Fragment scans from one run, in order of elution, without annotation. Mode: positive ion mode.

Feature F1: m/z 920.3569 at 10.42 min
615.898 [100]
614.896 [88]
613.893 [60]
611.881 [50]
612.888 [48]
916.343 [24]
610.877 [6]
616.900 [6]
917.415 [4]

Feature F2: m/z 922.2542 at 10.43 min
920.307 [100]
615.901 [56]
614.897 [43]
613.894 [19]
616.903 [8]
919.360 [8]
633.863 [6]
612.889 [5]
634.864 [4]
617.902 [4]

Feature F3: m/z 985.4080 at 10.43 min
922.305 [100]
980.264 [11]
985.403 [10]

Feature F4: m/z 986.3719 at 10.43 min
922.304 [100]
980.269 [7]
88.112 [2]

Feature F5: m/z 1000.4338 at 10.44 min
922.302 [100]
986.410 [17]
985.413 [14]
1000.425 [6]
980.281 [5]
980.243 [4]
655.557 [3]
985.796 [2]

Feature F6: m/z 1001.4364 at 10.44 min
922.306 [100]
986.418 [19]
985.405 [12]
980.266 [9]
655.573 [8]
1001.425 [7]
985.439 [3]
656.570 [3]
986.779 [3]
985.783 [2]
651.541 [2]

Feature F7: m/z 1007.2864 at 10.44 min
922.305 [100]
1001.840 [35]
1007.285 [35]
1000.844 [26]
986.416 [16]
985.422 [9]
1001.457 [8]
980.261 [7]
1001.291 [6]
655.569 [6]
1000.290 [6]
656.574 [5]
925.320 [5]
1001.412 [4]
1000.436 [4]
919.283 [4]
699.548 [3]
985.356 [3]
918.289 [2]
700.541 [2]

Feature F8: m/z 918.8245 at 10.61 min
897.728 [100]
881.760 [87]
918.838 [28]
614.896 [14]
897.860 [13]
613.893 [12]

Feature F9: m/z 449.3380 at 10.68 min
413.267 [100]
59.063 [30]
301.140 [21]
449.339 [17]

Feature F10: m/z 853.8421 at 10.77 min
580.539 [100]
579.536 [84]
552.507 [56]
551.504 [53]
566.522 [11]
565.518 [11]

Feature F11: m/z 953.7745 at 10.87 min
871.774 [100]
953.779 [75]
936.896 [65]
936.807 [3]
887.750 [3]

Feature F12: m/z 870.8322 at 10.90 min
870.831 [100]
579.536 [65]
582.545 [33]
581.541 [26]
583.544 [24]
301.140 [22]
580.538 [9]
579.294 [3]

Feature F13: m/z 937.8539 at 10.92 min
870.832 [100]
582.546 [28]
581.541 [20]
583.549 [18]
871.773 [16]
579.534 [13]
580.540 [8]
88.113 [5]

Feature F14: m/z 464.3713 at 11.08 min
369.350 [100]
371.362 [20]
74.098 [14]
380.286 [8]
161.132 [6]
386.381 [5]
380.265 [4]
175.143 [4]
442.341 [4]
243.212 [4]
259.244 [3]
215.180 [3]
273.260 [2]

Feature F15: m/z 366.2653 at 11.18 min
88.113 [100]
301.142 [28]
366.265 [19]

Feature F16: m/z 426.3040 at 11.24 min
426.305 [100]
409.281 [51]
385.182 [12]
101.060 [6]
372.881 [3]
301.137 [3]
217.147 [3]
175.132 [3]
131.070 [2]
88.114 [2]
159.099 [2]
149.019 [1]
409.336 [1]
339.203 [1]
159.066 [1]
233.182 [1]
59.059 [1]
148.034 [1]
59.052 [1]
177.117 [1]

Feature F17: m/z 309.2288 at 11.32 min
309.228 [100]
226.995 [73]
59.052 [12]
291.960 [10]
277.217 [10]
249.954 [9]
223.882 [7]
226.155 [7]
248.966 [6]
127.085 [6]
226.120 [5]
128.953 [5]
267.155 [4]
193.142 [4]
175.134 [4]
267.179 [4]
208.102 [3]
226.189 [3]
84.083 [3]
225.103 [3]
292.261 [3]
162.944 [2]

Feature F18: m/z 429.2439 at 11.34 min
165.091 [100]
371.159 [59]
371.178 [31]
412.313 [27]
59.063 [25]
383.326 [24]
163.114 [23]
88.114 [21]
205.123 [21]
324.967 [19]
102.130 [14]
135.080 [13]
201.118 [13]
177.089 [10]
411.353 [10]
191.108 [10]
369.199 [9]
327.160 [9]
327.213 [9]
342.980 [8]
177.122 [7]
173.093 [7]

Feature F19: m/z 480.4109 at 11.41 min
88.112 [100]
425.315 [89]
442.340 [77]
167.994 [65]
89.116 [37]
462.254 [18]
442.298 [17]
357.147 [13]
442.218 [9]
233.174 [9]
175.132 [9]
442.259 [9]
301.144 [5]
442.116 [5]
90.120 [4]
442.073 [4]
174.129 [4]
463.279 [4]
355.227 [4]
407.263 [4]
200.987 [4]
173.127 [3]

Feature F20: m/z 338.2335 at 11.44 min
59.062 [100]
60.083 [29]
60.065 [14]
321.195 [8]
149.023 [8]
101.061 [6]
303.176 [4]
321.320 [4]
279.157 [4]
88.112 [4]
205.086 [3]
293.198 [3]

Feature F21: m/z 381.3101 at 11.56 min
102.128 [100]
103.132 [42]
60.083 [5]

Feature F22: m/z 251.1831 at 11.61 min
149.023 [100]
251.184 [38]
177.057 [17]
121.028 [17]
149.059 [15]
59.053 [14]
233.116 [14]
205.123 [13]
128.956 [6]
191.073 [4]
233.171 [4]
205.089 [3]
209.181 [3]
167.046 [3]
175.132 [3]
127.085 [3]
135.119 [3]
191.116 [3]
165.930 [3]
168.063 [2]
159.121 [2]
227.985 [2]

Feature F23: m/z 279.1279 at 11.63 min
149.024 [100]
205.087 [14]
121.029 [11]
149.823 [5]
57.073 [2]
150.009 [2]

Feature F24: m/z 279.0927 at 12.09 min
149.023 [100]
205.086 [15]
121.029 [10]
149.822 [3]

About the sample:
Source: Mus musculus
Sample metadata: time: 1 year old; material: retinal tissue; genotype: wild type
Data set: Metabolomics Workbench ST000682 - GNPS - Retinal tissue knockout to study efflux of cholesterol (AGCA1/G1 double KO - TY and LysM cre) - part II
